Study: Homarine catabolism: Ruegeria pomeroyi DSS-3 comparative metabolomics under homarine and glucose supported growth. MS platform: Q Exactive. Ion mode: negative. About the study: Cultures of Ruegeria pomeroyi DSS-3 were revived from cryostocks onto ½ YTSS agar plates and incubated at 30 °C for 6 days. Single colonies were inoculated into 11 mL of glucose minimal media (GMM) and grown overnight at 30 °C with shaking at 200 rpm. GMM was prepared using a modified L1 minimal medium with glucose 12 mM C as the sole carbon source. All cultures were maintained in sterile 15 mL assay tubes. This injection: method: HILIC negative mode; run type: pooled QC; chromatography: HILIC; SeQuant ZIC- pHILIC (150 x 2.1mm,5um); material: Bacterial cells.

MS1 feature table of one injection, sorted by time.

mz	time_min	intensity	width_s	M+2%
210.0517	23.44	5.4e4	12	-
61.0037	23.44	5.3e4	6	-
194.0929	23.44	5.1e4	9	-
142.0247	23.46	5.9e4	8	-
195.0881	23.46	4.9e4	24	-
142.0500	23.46	4.8e4	9	-
87.0268	23.46	4.1e4	24	-
77.0132	23.46	3.9e4	6	-
239.0781	23.46	3.4e4	9	-
157.9083	23.47	5.7e4	17	-
234.0630	23.47	5.0e4	18	-
260.0788	23.47	4.9e4	18	-
188.0934	23.47	4.2e4	7	-
120.9711	23.49	7.9e4	35	-
159.0401	23.49	3.4e4	4	-
273.1107	23.50	6.7e4	8	-
61.0040	23.50	6.4e4	16	-
162.0493	23.50	4.7e4	15	-
109.0224	23.50	4.6e4	13	-
61.0164	23.52	8.5e4	33	-
157.0113	23.52	4.9e4	14	-
161.0540	23.52	4.4e4	13	-
144.0557	23.54	2.2e5	111	-
160.9091	23.54	7.7e4	11	-
118.0034	23.54	6.7e4	28	-
125.0538	23.54	5.9e4	22	-
194.9053	23.54	5.5e4	15	-
211.0733	23.54	5.3e4	6	-
173.0824	23.55	1.7e5	43	-
126.0184	23.55	1.5e5	16	-
134.9808	23.55	1.3e5	113	-
161.0823	23.55	1.1e5	26	-
210.0781	23.55	8.6e4	24	-
137.0709	23.55	8.0e4	41	-
214.0799	23.55	7.5e4	60	-
122.0712	23.55	6.9e4	57	-
80.0128	23.55	6.7e4	17	-
61.0269	23.55	6.5e4	6	-
163.0697	23.55	6.0e4	26	-
224.0673	23.55	5.3e4	17	-
